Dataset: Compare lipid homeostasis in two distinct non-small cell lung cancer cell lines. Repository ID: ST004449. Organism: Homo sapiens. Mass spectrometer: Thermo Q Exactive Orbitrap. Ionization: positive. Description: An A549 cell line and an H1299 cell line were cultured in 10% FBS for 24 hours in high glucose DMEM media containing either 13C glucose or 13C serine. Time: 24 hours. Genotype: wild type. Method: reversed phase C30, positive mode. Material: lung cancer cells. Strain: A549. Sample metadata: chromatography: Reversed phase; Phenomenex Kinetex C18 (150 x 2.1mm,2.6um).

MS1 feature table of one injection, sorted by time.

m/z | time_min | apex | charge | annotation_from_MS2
776.559 | 18.78 | 8.6e6 | 1 |
779.569 | 18.78 | 5.3e6 | 1 |
751.594 | 18.78 | 1.5e6 | 1 |
836.616 | 18.79 | 1.9e6 | - |
785.637 | 18.79 | 1.6e6 | - |
748.585 | 18.79 | 1.4e6 | 1 |
758.222 | 18.81 | 4.4e6 | - |
759.222 | 18.81 | 3.4e6 | 1 |
787.644 | 18.81 | 1.5e6 | 1 |
775.604 | 18.82 | 5.7e6 | 1 |
778.614 | 18.82 | 4.9e6 | 1 |
800.617 | 18.82 | 4.5e6 | - | C45H87NO8P+
803.627 | 18.82 | 3.4e6 | 1 |
841.641 | 18.82 | 1.6e6 | 1 |
786.640 | 18.82 | 1.3e6 | - |
797.581 | 18.85 | 1.4e6 | 1 |
726.602 | 18.85 | 1.3e6 | 1 |
744.590 | 18.87 | 1.6e7 | 1 |
774.601 | 18.87 | 1.2e7 | - |
777.611 | 18.87 | 1.1e7 | - |
718.575 | 18.87 | 5.4e6 | 1 | PC O-32:1, C40H80NO7P [M+H]+
794.571 | 18.87 | 2.5e6 | - | C45H81NO8P+
801.622 | 18.87 | 1.8e6 | - |
728.609 | 18.87 | 1.5e6 | - |
805.635 | 18.87 | 1.4e6 | - |
840.637 | 18.87 | 1.3e6 | - |
770.569 | 18.88 | 3.0e6 | 1 |
732.552 | 18.88 | 2.6e6 | 1 |
735.564 | 18.89 | 1.6e6 | 1 |
702.544 | 18.92 | 2.7e7 | 1 |
705.553 | 18.92 | 6.8e6 | 1 |
713.581 | 18.92 | 1.7e6 | 1 |
711.573 | 18.92 | 1.3e6 | - |
728.559 | 18.94 | 6.5e6 | 1 | C41H79NO7P+
731.571 | 18.94 | 2.0e6 | - |
794.605 | 18.95 | 3.6e6 | 1 | PC O-38:5, C46H84NO7P [M+H]+
741.688 | 18.96 | 1.9e6 | - |
752.559 | 18.98 | 5.5e7 | 1 | C43H79NO7P+
755.569 | 18.98 | 2.7e7 | 1 |
765.602 | 18.98 | 3.3e6 | - |
